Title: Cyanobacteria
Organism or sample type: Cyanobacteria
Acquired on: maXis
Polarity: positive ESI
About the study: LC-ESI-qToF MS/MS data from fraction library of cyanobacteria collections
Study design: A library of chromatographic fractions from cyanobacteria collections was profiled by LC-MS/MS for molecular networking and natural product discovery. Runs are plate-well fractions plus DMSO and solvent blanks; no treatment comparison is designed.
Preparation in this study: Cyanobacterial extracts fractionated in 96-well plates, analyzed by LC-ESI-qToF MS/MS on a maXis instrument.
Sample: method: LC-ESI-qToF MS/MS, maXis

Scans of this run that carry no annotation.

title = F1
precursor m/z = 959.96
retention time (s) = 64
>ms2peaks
{479.03, 5}
{591.84, 4}
{736.70, 5}
{781.88, 4}
{795.28, 7}
{804.12, 4}
{832.45, 5}
{843.95, 6}
{864.47, 5}
{882.64, 5}
{884.88, 5}
{918.07, 4}
{959.97, 100}
{960.13, 4}
END

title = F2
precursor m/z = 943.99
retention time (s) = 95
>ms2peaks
{748.87, 5}
{772.70, 5}
{829.69, 5}
{859.14, 6}
{869.63, 5}
{899.22, 8}
{926.27, 7}
{943.99, 100}
{944.09, 12}
END

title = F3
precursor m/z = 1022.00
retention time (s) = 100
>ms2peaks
{101.00, 11}
{204.99, 7}
{519.68, 6}
{528.50, 7}
{528.99, 7}
{558.49, 8}
{683.89, 6}
{717.70, 5}
{740.61, 7}
{792.64, 6}
{877.19, 7}
{943.89, 6}
{943.99, 100}
{944.64, 8}
{945.00, 31}
{945.96, 9}
{946.01, 10}
{978.95, 6}
END

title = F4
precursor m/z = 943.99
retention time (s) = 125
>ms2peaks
{339.12, 5}
{353.27, 4}
{413.25, 4}
{478.57, 5}
{483.52, 5}
{558.38, 5}
{579.07, 5}
{602.32, 4}
{616.79, 4}
{683.76, 7}
{701.19, 5}
{707.32, 5}
{736.11, 5}
{789.36, 4}
{790.15, 5}
{833.67, 5}
{834.63, 4}
{834.93, 4}
{845.30, 5}
{859.76, 4}
{866.40, 4}
{873.05, 4}
{940.97, 4}
{943.99, 100}
{944.13, 12}
END

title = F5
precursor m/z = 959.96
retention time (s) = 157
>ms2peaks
{154.66, 4}
{217.08, 4}
{279.19, 5}
{345.84, 5}
{348.99, 6}
{540.79, 5}
{550.24, 5}
{626.76, 5}
{708.86, 4}
{737.72, 5}
{773.20, 5}
{777.03, 5}
{789.99, 4}
{794.78, 5}
{802.81, 6}
{805.10, 5}
{815.74, 5}
{827.15, 5}
{832.63, 7}
{833.19, 4}
{848.18, 5}
{872.44, 4}
{902.65, 4}
{910.66, 4}
{940.99, 6}
{957.98, 8}
{959.76, 4}
{959.96, 100}
{960.21, 4}
END

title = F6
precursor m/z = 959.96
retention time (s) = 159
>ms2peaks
{51.77, 5}
{132.99, 5}
{279.94, 5}
{351.29, 6}
{395.49, 7}
{422.40, 8}
{439.83, 4}
{457.10, 6}
{475.85, 4}
{482.44, 5}
{517.87, 6}
{603.26, 5}
{608.71, 4}
{662.17, 5}
{673.81, 6}
{733.15, 7}
{745.62, 5}
{777.71, 5}
{792.44, 4}
{815.85, 5}
{816.12, 6}
{847.75, 5}
{874.82, 6}
{888.70, 5}
{911.85, 5}
{912.92, 5}
{916.66, 5}
{958.00, 3}
{959.97, 100}
{960.10, 6}
END

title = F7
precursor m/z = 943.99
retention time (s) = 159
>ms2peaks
{133.10, 8}
{232.34, 7}
{612.73, 7}
{634.12, 7}
{695.35, 9}
{716.76, 10}
{720.18, 7}
{720.76, 7}
{744.40, 10}
{748.68, 7}
{832.76, 7}
{840.10, 7}
{857.13, 10}
{877.34, 8}
{941.00, 7}
{943.99, 100}
END

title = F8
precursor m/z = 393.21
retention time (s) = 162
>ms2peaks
{45.62, 10}
{69.06, 10}
{93.03, 7}
{137.06, 8}
{148.94, 11}
{149.02, 39}
{156.00, 9}
{156.99, 9}
{167.04, 7}
{177.09, 7}
{208.10, 7}
{211.20, 8}
{215.92, 10}
{216.37, 11}
{218.14, 7}
{235.01, 7}
{242.19, 7}
{244.68, 7}
{276.17, 9}
{283.14, 8}
{315.03, 7}
{315.06, 9}
{315.21, 7}
{317.12, 9}
{317.90, 11}
{324.39, 8}
{333.08, 7}
{353.41, 7}
{353.89, 7}
{355.10, 7}
{370.23, 7}
{378.93, 9}
{379.12, 8}
{391.21, 8}
{393.21, 100}
{393.32, 7}
END

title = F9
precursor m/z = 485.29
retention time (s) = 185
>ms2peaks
{67.39, 28}
{189.01, 30}
{226.15, 48}
{237.11, 28}
{238.54, 31}
{240.48, 40}
{241.00, 39}
{253.08, 36}
{263.14, 36}
{294.39, 47}
{299.19, 42}
{300.90, 41}
{302.18, 32}
{324.21, 33}
{337.25, 29}
{337.88, 29}
{346.14, 37}
{368.87, 28}
{377.12, 44}
{393.45, 32}
{412.28, 27}
{413.26, 100}
{430.28, 41}
{441.49, 48}
{448.30, 31}
{449.31, 42}
{455.95, 31}
{465.13, 28}
{466.32, 60}
{470.28, 88}
{471.31, 21}
{485.29, 44}
END

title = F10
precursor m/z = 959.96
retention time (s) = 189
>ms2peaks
{226.96, 5}
{321.94, 4}
{331.17, 3}
{413.28, 4}
{453.28, 4}
{630.35, 4}
{655.20, 5}
{691.81, 4}
{704.69, 3}
{712.72, 3}
{714.69, 3}
{724.52, 3}
{794.89, 5}
{819.14, 4}
{837.13, 4}
{840.36, 3}
{849.76, 4}
{856.18, 4}
{858.75, 5}
{863.78, 4}
{864.15, 3}
{864.72, 4}
{866.60, 5}
{872.79, 4}
{873.38, 4}
{881.71, 3}
{883.93, 4}
{892.24, 6}
{894.59, 3}
{898.39, 4}
{908.95, 5}
{912.17, 4}
{928.78, 4}
{950.22, 4}
{958.00, 4}
{959.96, 100}
END

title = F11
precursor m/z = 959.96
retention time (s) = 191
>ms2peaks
{463.76, 3}
{503.85, 4}
{548.01, 4}
{572.27, 4}
{629.73, 4}
{752.81, 3}
{754.70, 3}
{759.66, 3}
{760.75, 5}
{777.17, 3}
{784.79, 3}
{786.71, 3}
{787.85, 3}
{799.07, 4}
{811.95, 4}
{816.27, 5}
{834.18, 3}
{843.58, 3}
{849.70, 4}
{868.54, 4}
{873.61, 4}
{879.80, 4}
{880.41, 3}
{881.32, 3}
{882.72, 3}
{884.79, 4}
{886.82, 4}
{887.20, 3}
{896.49, 4}
{912.97, 3}
{915.07, 3}
{916.74, 3}
{916.94, 4}
{922.02, 3}
{932.35, 3}
{959.97, 100}
END

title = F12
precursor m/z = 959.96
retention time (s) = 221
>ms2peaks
{226.96, 3}
{293.20, 3}
{451.33, 3}
{596.75, 4}
{670.82, 3}
{754.69, 3}
{757.68, 3}
{758.31, 3}
{779.77, 3}
{793.14, 3}
{797.69, 4}
{798.68, 3}
{824.15, 3}
{841.16, 3}
{854.99, 3}
{864.11, 3}
{874.13, 4}
{878.06, 3}
{880.69, 3}
{881.67, 3}
{885.07, 3}
{886.62, 4}
{886.70, 3}
{893.59, 3}
{897.77, 3}
{898.79, 3}
{900.72, 3}
{903.29, 3}
{913.14, 4}
{957.99, 3}
{958.13, 3}
{959.78, 2}
{959.97, 100}
END

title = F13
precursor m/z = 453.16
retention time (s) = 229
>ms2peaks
{164.09, 7}
{208.79, 4}
{222.95, 6}
{224.89, 5}
{250.93, 4}
{276.94, 4}
{288.89, 6}
{291.72, 4}
{298.88, 6}
{301.89, 4}
{309.88, 6}
{330.95, 5}
{334.38, 5}
{334.88, 6}
{335.14, 5}
{345.65, 5}
{352.36, 7}
{353.89, 4}
{356.93, 4}
{363.97, 5}
{366.46, 5}
{371.05, 4}
{373.36, 6}
{374.87, 5}
{374.90, 7}
{381.77, 4}
{383.06, 4}
{388.90, 4}
{388.96, 6}
{408.03, 5}
{412.13, 4}
{413.27, 13}
{414.25, 4}
{453.01, 4}
{453.09, 4}
{453.17, 100}
END

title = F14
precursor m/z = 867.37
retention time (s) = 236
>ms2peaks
{337.07, 4}
{365.76, 2}
{378.90, 4}
{397.95, 2}
{399.62, 3}
{403.42, 2}
{437.19, 4}
{441.30, 2}
{448.63, 2}
{452.58, 3}
{453.17, 100}
{454.17, 23}
{455.09, 3}
{455.17, 22}
{456.16, 3}
{457.17, 2}
{470.98, 2}
{526.45, 2}
{597.79, 2}
{647.73, 3}
{687.27, 3}
{699.15, 2}
{706.90, 3}
{707.09, 2}
{708.05, 2}
{724.32, 3}
{741.64, 2}
{774.02, 2}
{776.91, 2}
{777.64, 3}
{785.96, 2}
{791.01, 2}
{821.22, 2}
{829.35, 2}
{829.60, 3}
{849.66, 3}
END

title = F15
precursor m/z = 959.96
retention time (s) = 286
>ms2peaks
{270.13, 2}
{333.96, 2}
{413.28, 3}
{443.09, 3}
{597.77, 2}
{640.00, 4}
{642.76, 3}
{657.69, 2}
{667.29, 3}
{753.64, 2}
{770.21, 2}
{778.85, 3}
{809.05, 3}
{825.67, 3}
{830.64, 3}
{836.63, 2}
{845.17, 3}
{846.74, 3}
{849.77, 2}
{853.09, 2}
{859.05, 3}
{868.34, 3}
{868.58, 3}
{869.13, 3}
{872.73, 4}
{879.19, 3}
{880.86, 3}
{886.75, 3}
{894.61, 3}
{901.27, 3}
{904.39, 2}
{905.45, 3}
{906.73, 3}
{958.42, 4}
{959.97, 100}
{960.15, 4}
END

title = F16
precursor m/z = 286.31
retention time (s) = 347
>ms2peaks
{87.80, 10}
{95.09, 9}
{121.03, 8}
{143.10, 11}
{144.10, 10}
{159.96, 9}
{169.03, 10}
{186.96, 11}
{187.16, 9}
{189.16, 9}
{198.94, 9}
{205.01, 7}
{205.16, 9}
{216.96, 8}
{220.93, 7}
{221.94, 8}
{223.91, 8}
{230.96, 8}
{231.17, 10}
{231.21, 9}
{234.39, 9}
{235.04, 8}
{244.93, 9}
{252.57, 11}
{257.62, 11}
{260.91, 12}
{266.31, 10}
{267.16, 11}
{268.13, 9}
{270.06, 11}
{283.15, 9}
{284.29, 7}
{284.32, 8}
{286.31, 100}
END

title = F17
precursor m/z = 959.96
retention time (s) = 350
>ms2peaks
{135.05, 3}
{210.42, 2}
{282.91, 3}
{329.51, 3}
{357.23, 3}
{377.17, 3}
{516.76, 3}
{565.15, 2}
{599.25, 4}
{644.20, 3}
{746.25, 3}
{760.64, 3}
{779.68, 2}
{803.28, 3}
{811.40, 3}
{840.92, 3}
{843.80, 3}
{858.26, 3}
{861.14, 2}
{867.96, 3}
{873.13, 5}
{874.76, 3}
{876.64, 4}
{882.23, 3}
{890.13, 3}
{904.11, 2}
{907.16, 2}
{910.23, 3}
{933.40, 3}
{943.65, 3}
{948.00, 3}
{949.68, 3}
{955.88, 3}
{959.97, 100}
END

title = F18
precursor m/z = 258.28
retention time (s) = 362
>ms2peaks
{56.17, 10}
{67.32, 6}
{85.10, 8}
{95.06, 8}
{109.09, 6}
{110.10, 7}
{114.37, 6}
{125.09, 8}
{126.00, 6}
{126.34, 6}
{134.96, 9}
{141.05, 7}
{153.11, 10}
{161.84, 8}
{162.97, 8}
{168.99, 7}
{184.47, 7}
{191.49, 8}
{200.92, 6}
{203.10, 6}
{207.17, 7}
{209.44, 7}
{211.08, 10}
{215.06, 7}
{216.90, 7}
{217.53, 7}
{229.00, 9}
{232.93, 7}
{233.46, 7}
{234.95, 8}
{237.95, 7}
{256.21, 7}
{256.26, 11}
{256.30, 32}
{258.24, 7}
{258.28, 100}
END

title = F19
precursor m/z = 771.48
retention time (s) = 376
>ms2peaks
{158.96, 6}
{183.98, 5}
{199.10, 6}
{288.91, 5}
{353.28, 5}
{361.00, 5}
{413.27, 5}
{447.79, 5}
{484.74, 4}
{499.14, 5}
{569.06, 6}
{573.79, 4}
{574.39, 5}
{591.81, 4}
{604.80, 5}
{650.75, 4}
{669.97, 5}
{673.70, 6}
{678.72, 4}
{679.75, 5}
{680.76, 5}
{685.98, 7}
{689.74, 5}
{689.79, 4}
{697.73, 7}
{700.25, 4}
{702.98, 5}
{709.69, 5}
{710.23, 5}
{725.99, 4}
{726.08, 5}
{730.37, 6}
{739.04, 5}
{750.51, 5}
{769.06, 5}
{771.49, 100}
END

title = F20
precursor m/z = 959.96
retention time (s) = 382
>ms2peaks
{131.94, 3}
{217.12, 4}
{220.89, 3}
{258.83, 3}
{329.24, 4}
{370.88, 4}
{465.21, 3}
{474.79, 3}
{486.86, 3}
{638.73, 3}
{654.68, 4}
{713.95, 3}
{789.89, 3}
{794.20, 3}
{805.70, 5}
{812.13, 4}
{812.67, 3}
{825.12, 4}
{834.91, 4}
{837.31, 3}
{838.67, 4}
{871.93, 3}
{872.75, 4}
{877.23, 4}
{878.70, 3}
{879.13, 4}
{884.26, 3}
{894.63, 3}
{896.15, 3}
{900.71, 3}
{904.25, 3}
{909.38, 3}
{916.89, 3}
{929.35, 4}
{959.82, 3}
{959.97, 100}
END

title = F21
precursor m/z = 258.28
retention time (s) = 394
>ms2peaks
{45.25, 6}
{87.10, 6}
{98.02, 6}
{103.08, 8}
{120.72, 6}
{123.12, 7}
{138.32, 8}
{139.98, 8}
{140.98, 6}
{150.04, 7}
{178.98, 6}
{184.98, 6}
{189.16, 6}
{189.31, 6}
{200.92, 7}
{206.02, 10}
{207.18, 6}
{210.90, 6}
{217.03, 7}
{219.06, 6}
{219.10, 7}
{223.70, 9}
{227.58, 12}
{231.93, 8}
{234.53, 5}
{236.92, 6}
{237.96, 11}
{238.25, 6}
{241.46, 7}
{245.60, 5}
{250.93, 6}
{256.26, 8}
{256.30, 8}
{258.18, 7}
{258.21, 6}
{258.28, 100}
END

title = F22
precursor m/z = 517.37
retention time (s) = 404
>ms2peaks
{115.04, 8}
{223.07, 8}
{262.18, 9}
{271.16, 7}
{342.73, 7}
{351.15, 8}
{364.89, 6}
{388.86, 7}
{389.85, 6}
{424.48, 8}
{427.85, 6}
{438.04, 9}
{439.84, 7}
{449.07, 8}
{449.81, 7}
{451.49, 8}
{453.17, 6}
{454.35, 7}
{460.80, 6}
{467.90, 7}
{476.15, 8}
{487.78, 7}
{489.46, 9}
{489.50, 15}
{489.80, 6}
{497.38, 7}
{498.48, 16}
{498.99, 8}
{508.00, 7}
{515.30, 8}
{517.37, 100}
END

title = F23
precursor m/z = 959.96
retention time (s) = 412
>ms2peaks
{45.31, 3}
{158.96, 4}
{321.11, 5}
{468.93, 3}
{533.44, 4}
{668.80, 4}
{677.68, 4}
{749.74, 7}
{806.24, 3}
{806.74, 3}
{819.68, 3}
{822.73, 3}
{823.88, 3}
{833.05, 4}
{833.15, 4}
{838.86, 4}
{840.00, 4}
{846.29, 3}
{846.55, 4}
{856.03, 4}
{862.66, 3}
{863.41, 5}
{869.75, 4}
{869.79, 6}
{878.96, 3}
{884.17, 3}
{885.35, 5}
{888.14, 3}
{889.70, 3}
{891.25, 4}
{903.73, 4}
{915.43, 4}
{955.43, 3}
{956.54, 3}
{959.63, 5}
{959.97, 100}
END

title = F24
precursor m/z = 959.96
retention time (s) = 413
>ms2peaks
{175.80, 4}
{292.49, 4}
{375.15, 3}
{542.85, 3}
{554.32, 3}
{556.81, 3}
{650.25, 4}
{705.70, 3}
{724.77, 4}
{740.84, 4}
{785.98, 3}
{795.71, 4}
{798.14, 4}
{809.68, 3}
{814.32, 4}
{826.77, 4}
{827.53, 4}
{828.23, 3}
{828.64, 3}
{842.44, 4}
{855.77, 3}
{859.28, 6}
{867.79, 3}
{870.19, 3}
{870.66, 4}
{874.71, 3}
{890.77, 3}
{893.88, 3}
{906.78, 3}
{909.21, 3}
{925.62, 3}
{956.79, 3}
{958.01, 3}
{959.96, 100}
{960.13, 5}
{960.26, 3}
END

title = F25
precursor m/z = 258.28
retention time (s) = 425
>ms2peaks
{45.27, 8}
{95.09, 8}
{110.09, 9}
{133.10, 11}
{142.13, 11}
{160.99, 8}
{163.08, 9}
{165.12, 9}
{173.97, 12}
{178.98, 9}
{188.98, 15}
{189.17, 9}
{190.98, 9}
{193.93, 9}
{196.09, 11}
{196.21, 8}
{202.12, 9}
{202.92, 8}
{206.02, 7}
{214.91, 10}
{215.03, 8}
{217.95, 8}
{218.95, 11}
{234.64, 10}
{234.95, 16}
{236.94, 10}
{237.94, 8}
{238.25, 7}
{250.94, 9}
{252.95, 10}
{256.26, 13}
{256.30, 16}
{257.96, 10}
{258.21, 10}
{258.28, 100}
{258.40, 5}
END

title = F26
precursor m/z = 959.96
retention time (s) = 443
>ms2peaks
{158.96, 11}
{226.95, 7}
{297.11, 4}
{377.23, 5}
{560.87, 4}
{602.45, 4}
{623.73, 8}
{701.41, 5}
{717.02, 4}
{746.81, 7}
{804.25, 4}
{817.63, 6}
{831.68, 5}
{844.89, 6}
{857.14, 6}
{865.68, 6}
{873.02, 4}
{873.77, 4}
{877.26, 4}
{879.72, 6}
{880.32, 5}
{889.35, 6}
{890.70, 5}
{906.68, 4}
{908.73, 3}
{913.69, 5}
{916.58, 5}
{959.97, 100}
{960.08, 10}
{960.16, 5}
{960.20, 6}
END

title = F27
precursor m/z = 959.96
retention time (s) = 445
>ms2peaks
{135.05, 3}
{226.95, 6}
{300.88, 4}
{362.92, 6}
{371.18, 3}
{535.22, 4}
{667.75, 4}
{683.21, 4}
{689.75, 4}
{693.83, 3}
{720.28, 3}
{760.76, 4}
{797.26, 4}
{805.42, 3}
{810.57, 3}
{821.31, 3}
{842.72, 5}
{851.70, 4}
{861.78, 3}
{862.62, 5}
{864.17, 3}
{865.76, 3}
{873.39, 3}
{877.27, 5}
{898.64, 4}
{899.56, 3}
{902.76, 3}
{902.85, 3}
{909.22, 4}
{910.64, 3}
{924.30, 3}
{935.77, 3}
{942.78, 4}
{959.97, 100}
{960.13, 5}
{960.22, 5}
END

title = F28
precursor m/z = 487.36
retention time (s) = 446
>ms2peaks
{132.99, 7}
{135.05, 7}
{235.14, 11}
{288.93, 7}
{292.87, 7}
{304.86, 6}
{330.05, 11}
{332.89, 7}
{374.06, 6}
{378.50, 7}
{381.04, 6}
{394.84, 8}
{401.17, 7}
{406.84, 6}
{407.17, 6}
{418.88, 10}
{423.13, 6}
{445.28, 6}
{447.90, 7}
{449.84, 7}
{452.54, 9}
{461.83, 8}
{465.01, 8}
{466.83, 7}
{482.92, 6}
{483.87, 8}
{484.29, 7}
{487.36, 100}
END

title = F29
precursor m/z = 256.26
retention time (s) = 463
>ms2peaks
{107.75, 4}
{109.10, 5}
{116.11, 4}
{123.80, 5}
{131.94, 5}
{144.71, 4}
{155.62, 4}
{157.74, 6}
{158.96, 4}
{160.90, 5}
{162.81, 5}
{163.34, 6}
{165.16, 4}
{166.04, 5}
{176.00, 5}
{187.00, 4}
{194.68, 5}
{196.02, 4}
{208.44, 7}
{209.12, 4}
{217.14, 5}
{223.17, 4}
{224.42, 5}
{230.92, 5}
{238.25, 5}
{256.18, 5}
{256.26, 100}
END

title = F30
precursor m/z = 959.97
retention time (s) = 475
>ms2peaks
{128.96, 4}
{242.92, 3}
{279.25, 3}
{288.92, 5}
{291.85, 4}
{430.89, 4}
{472.83, 4}
{502.15, 4}
{505.46, 4}
{604.09, 5}
{658.71, 4}
{682.04, 4}
{752.87, 5}
{759.73, 4}
{789.35, 5}
{798.34, 4}
{823.39, 4}
{828.04, 3}
{840.29, 4}
{842.17, 5}
{845.28, 5}
{863.86, 3}
{865.20, 4}
{868.16, 3}
{878.66, 6}
{880.22, 4}
{882.72, 3}
{884.68, 4}
{886.73, 4}
{892.79, 4}
{898.20, 4}
{900.18, 4}
{907.68, 5}
{914.83, 4}
{955.06, 4}
{959.96, 100}
END

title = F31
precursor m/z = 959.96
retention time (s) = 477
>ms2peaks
{68.18, 4}
{106.95, 5}
{226.95, 4}
{242.93, 4}
{350.89, 4}
{362.96, 6}
{415.10, 5}
{564.82, 5}
{690.83, 4}
{710.21, 6}
{732.20, 5}
{818.23, 4}
{826.76, 4}
{838.75, 5}
{848.71, 4}
{849.21, 4}
{854.74, 4}
{855.56, 5}
{864.19, 4}
{864.66, 4}
{867.19, 4}
{876.23, 4}
{879.27, 4}
{880.73, 5}
{882.56, 4}
{886.38, 4}
{894.79, 6}
{900.26, 5}
{904.89, 6}
{906.55, 4}
{914.55, 4}
{920.96, 5}
{932.21, 4}
{957.74, 5}
{957.84, 4}
{959.97, 100}
END

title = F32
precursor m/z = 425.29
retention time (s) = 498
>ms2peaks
{155.01, 10}
{157.04, 9}
{157.09, 11}
{169.19, 10}
{197.24, 12}
{198.09, 10}
{198.71, 9}
{218.26, 8}
{220.93, 17}
{221.81, 9}
{222.91, 8}
{246.16, 11}
{288.92, 42}
{292.91, 8}
{306.86, 8}
{310.87, 8}
{344.87, 8}
{347.18, 9}
{348.86, 13}
{354.88, 9}
{355.21, 8}
{357.17, 10}
{358.16, 9}
{369.30, 8}
{377.35, 8}
{378.84, 8}
{379.86, 8}
{382.83, 8}
{382.91, 8}
{385.19, 9}
{397.86, 8}
{422.24, 10}
{423.27, 26}
{423.77, 9}
{425.23, 8}
{425.29, 100}
END

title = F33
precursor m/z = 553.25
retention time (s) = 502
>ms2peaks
{133.09, 5}
{224.11, 5}
{226.96, 5}
{227.96, 5}
{279.15, 7}
{284.89, 5}
{285.12, 6}
{288.91, 5}
{307.07, 5}
{324.73, 6}
{338.69, 4}
{365.58, 5}
{381.84, 4}
{419.19, 5}
{420.85, 5}
{426.82, 4}
{446.82, 5}
{477.17, 5}
{478.30, 6}
{483.85, 5}
{486.87, 9}
{518.81, 5}
{521.75, 5}
{523.87, 6}
{537.03, 5}
{537.99, 5}
{538.98, 6}
{539.51, 6}
{550.50, 5}
{550.63, 5}
{551.14, 5}
{551.33, 5}
{553.25, 100}
END

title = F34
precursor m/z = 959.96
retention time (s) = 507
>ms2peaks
{61.78, 5}
{107.96, 5}
{226.94, 5}
{288.92, 6}
{419.90, 6}
{432.24, 5}
{505.47, 5}
{602.72, 5}
{644.52, 5}
{648.79, 6}
{671.85, 6}
{672.69, 8}
{677.86, 6}
{720.96, 5}
{741.72, 5}
{827.91, 6}
{828.28, 6}
{858.28, 5}
{860.22, 5}
{865.27, 5}
{868.18, 6}
{869.84, 5}
{882.81, 7}
{884.25, 5}
{885.76, 5}
{887.80, 7}
{888.05, 5}
{888.74, 5}
{889.65, 5}
{898.77, 5}
{903.83, 6}
{906.81, 5}
{956.66, 5}
{959.97, 100}
{960.10, 4}
END

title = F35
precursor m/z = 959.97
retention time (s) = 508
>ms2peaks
{226.95, 13}
{227.95, 12}
{280.20, 7}
{288.92, 5}
{352.91, 6}
{377.08, 6}
{391.10, 7}
{430.90, 6}
{453.94, 7}
{530.35, 7}
{552.89, 6}
{554.86, 6}
{569.23, 9}
{658.72, 8}
{695.22, 6}
{702.86, 6}
{705.07, 6}
{749.78, 6}
{754.81, 6}
{812.60, 6}
{817.80, 9}
{853.75, 6}
{862.19, 9}
{878.23, 6}
{878.79, 8}
{912.62, 10}
{931.27, 6}
{934.05, 9}
{957.96, 6}
{959.96, 100}
{960.12, 6}
END

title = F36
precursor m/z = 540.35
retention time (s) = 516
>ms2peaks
{137.99, 7}
{158.97, 9}
{174.94, 7}
{200.96, 7}
{226.95, 7}
{229.06, 8}
{293.21, 8}
{299.20, 7}
{301.07, 7}
{336.93, 8}
{355.07, 8}
{360.89, 8}
{395.48, 9}
{453.92, 7}
{480.49, 10}
{480.98, 10}
{481.24, 7}
{485.35, 8}
{486.40, 8}
{489.49, 7}
{490.85, 13}
{492.48, 8}
{496.33, 9}
{497.86, 9}
{498.49, 13}
{500.52, 7}
{501.01, 11}
{501.50, 10}
{504.30, 7}
{507.50, 14}
{509.99, 12}
{510.52, 11}
{511.32, 7}
{520.02, 7}
{538.34, 7}
{540.35, 100}
END

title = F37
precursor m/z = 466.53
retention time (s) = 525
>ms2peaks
{131.58, 5}
{135.06, 5}
{158.97, 4}
{166.59, 5}
{177.11, 4}
{193.89, 4}
{198.55, 4}
{226.95, 4}
{231.72, 4}
{237.92, 5}
{263.13, 5}
{291.04, 5}
{329.86, 4}
{336.14, 4}
{349.42, 4}
{352.70, 4}
{354.14, 5}
{354.80, 4}
{367.10, 4}
{369.21, 5}
{375.84, 4}
{420.83, 4}
{422.86, 6}
{424.41, 4}
{427.07, 4}
{430.91, 5}
{441.19, 4}
{443.14, 5}
{458.97, 6}
{463.32, 4}
{465.00, 4}
{466.32, 12}
{466.41, 5}
{466.53, 100}
{466.62, 4}
{466.82, 11}
END

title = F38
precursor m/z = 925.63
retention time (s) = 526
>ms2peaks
{158.96, 5}
{226.95, 11}
{293.90, 4}
{319.93, 5}
{401.22, 4}
{454.94, 5}
{472.90, 4}
{475.29, 4}
{478.80, 4}
{486.36, 4}
{556.84, 5}
{556.92, 4}
{565.96, 3}
{650.21, 4}
{677.97, 3}
{678.97, 3}
{752.86, 4}
{786.84, 4}
{788.27, 4}
{789.98, 9}
{791.00, 5}
{793.57, 4}
{794.17, 4}
{807.57, 4}
{840.81, 6}
{856.52, 4}
{857.82, 4}
{875.08, 4}
{905.95, 4}
{921.02, 4}
{922.01, 100}
{923.01, 41}
{924.01, 10}
{925.62, 3}
{925.67, 7}
{925.82, 3}
END

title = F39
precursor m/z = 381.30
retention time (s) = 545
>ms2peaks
{88.22, 6}
{106.95, 4}
{109.10, 10}
{127.11, 5}
{131.09, 5}
{134.66, 5}
{136.41, 4}
{148.94, 5}
{184.90, 4}
{226.95, 4}
{230.35, 4}
{243.94, 4}
{252.87, 5}
{260.82, 5}
{273.00, 5}
{285.02, 5}
{295.19, 4}
{296.67, 4}
{311.12, 4}
{313.21, 7}
{332.23, 4}
{335.86, 4}
{337.93, 5}
{338.35, 4}
{341.22, 5}
{345.82, 7}
{347.17, 4}
{361.15, 5}
{364.26, 6}
{365.34, 6}
{366.68, 6}
{378.79, 5}
{381.24, 4}
{381.30, 100}
{381.37, 7}
END

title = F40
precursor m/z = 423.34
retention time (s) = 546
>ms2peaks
{48.52, 6}
{138.13, 6}
{155.78, 4}
{159.97, 4}
{171.13, 5}
{192.06, 5}
{203.28, 5}
{211.95, 6}
{220.94, 7}
{226.96, 5}
{233.11, 5}
{252.13, 4}
{262.88, 4}
{285.39, 5}
{288.92, 30}
{295.19, 5}
{308.90, 4}
{332.88, 4}
{357.15, 4}
{359.22, 5}
{376.89, 5}
{384.19, 4}
{385.24, 4}
{398.22, 5}
{401.56, 6}
{410.35, 5}
{419.20, 5}
{421.23, 4}
{421.37, 6}
{423.29, 4}
{423.35, 100}
{423.44, 4}
END
